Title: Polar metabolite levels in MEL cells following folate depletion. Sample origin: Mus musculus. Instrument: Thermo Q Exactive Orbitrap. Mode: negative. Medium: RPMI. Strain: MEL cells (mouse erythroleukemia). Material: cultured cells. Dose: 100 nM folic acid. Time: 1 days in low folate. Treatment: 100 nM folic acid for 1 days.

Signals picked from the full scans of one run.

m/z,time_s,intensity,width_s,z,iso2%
298.915,926,6.5e4,175,-,-
101.025,928,2.7e5,5,-,-
238.893,928,6.2e4,20,-,-
116.929,933,3.2e5,15,-,-
318.859,933,4.1e4,15,-,-
125.900,933,3.4e4,42,-,-
101.025,939,2.7e5,15,-,-
98.967,948,1.4e5,160,-,-
101.025,949,2.9e5,21,-,-
111.009,949,2.7e5,72,-,-
105.020,949,2.3e5,48,-,-
135.030,951,1.9e5,50,1,-
99.009,951,1.9e5,33,-,-
105.020,958,2.0e5,8,-,-
134.048,958,5.0e4,21,-,-
147.030,963,2.5e5,178,-,-
105.020,967,1.9e5,18,-,-
134.048,967,5.6e4,15,-,-
101.025,969,2.8e5,24,-,-
135.030,969,1.9e5,51,-,-
96.970,970,4.1e5,23,-,-
110.025,970,2.5e5,11,-,-
95.980,972,1.9e5,26,-,-
76.970,972,1.7e5,38,-,-
121.030,972,1.5e5,162,-,-
123.902,973,9.7e4,133,-,-
96.978,978,1.2e5,8,-,-
134.048,979,4.6e4,9,-,-
125.901,979,3.3e4,44,-,-
101.025,982,2.8e5,6,-,-
116.929,984,3.7e5,41,-,-
76.970,984,1.7e5,26,-,-
99.009,990,1.6e5,14,-,-
94.993,991,5.3e5,104,-,-
101.025,991,2.8e5,11,-,-
134.048,993,4.7e4,24,-,-
105.020,996,2.1e5,33,-,-
95.980,997,1.8e5,8,-,-
96.978,997,1.3e5,23,-,-
125.900,1002,2.5e4,12,-,-
96.978,1006,1.1e5,38,-,-
110.025,1010,2.8e5,39,-,-
125.900,1010,2.3e4,12,-,-
101.025,1011,2.9e5,30,-,-
76.970,1011,1.6e5,48,-,-
116.929,1013,3.8e5,18,-,-
95.980,1013,1.7e5,23,-,-
90.972,1014,3.6e5,6,-,-
134.048,1016,4.5e4,12,-,-
94.978,1016,2.4e4,29,-,-
136.041,1019,1.1e5,432,-,-
90.972,1020,3.8e5,27,-,-
274.881,1023,2.4e4,122,-,-
117.020,1026,2.5e5,6,-,-
135.030,1026,1.8e5,11,-,-
101.025,1028,3.1e5,8,-,-
111.009,1028,2.9e5,35,-,-
99.009,1028,1.8e5,17,-,-
117.020,1031,2.4e5,24,-,-
105.020,1032,2.0e5,23,-,-
95.980,1034,1.7e5,48,-,-
134.048,1034,5.0e4,60,-,-
101.025,1035,2.7e5,14,-,-
99.009,1035,1.6e5,24,1,-
125.901,1038,2.7e4,17,-,-
406.904,1043,1.1e5,201,-,-
314.887,1043,8.9e4,184,-,-
135.030,1049,1.5e5,8,-,-
90.972,1052,3.3e5,12,-,-
105.020,1052,2.0e5,24,-,-
110.025,1053,2.6e5,15,-,-
329.926,1053,3.2e4,154,-,-
330.923,1055,2.4e4,149,-,-
414.847,1056,2.8e4,168,-,-
250.948,1059,2.0e5,201,-,-
126.020,1059,3.1e4,177,-,-
232.938,1059,2.3e4,109,-,-
392.865,1064,3.7e4,71,-,-
90.972,1065,3.4e5,12,-,-
328.926,1065,2.0e5,196,-,-
116.960,1065,1.1e5,8,-,-
96.970,1067,3.7e5,29,-,-
116.929,1067,3.7e5,11,-,-
110.025,1067,2.7e5,8,-,-
101.025,1068,2.7e5,24,-,-
135.030,1068,1.8e5,59,-,-
96.978,1068,1.1e5,44,-,-
146.966,1070,9.8e4,79,-,-
407.904,1071,2.8e4,146,-,-
101.025,1073,2.9e5,8,-,-
111.009,1074,2.5e5,35,-,-
154.960,1074,9.3e4,204,-,-
336.869,1077,3.2e4,166,-,-
110.025,1079,2.8e5,9,-,-
332.898,1080,3.8e4,151,-,-
169.992,1080,2.4e4,101,-,-
251.948,1082,2.5e4,143,-,-
99.009,1084,1.5e5,33,-,-
134.048,1085,5.4e4,8,-,-
151.052,1085,3.4e4,387,-,-
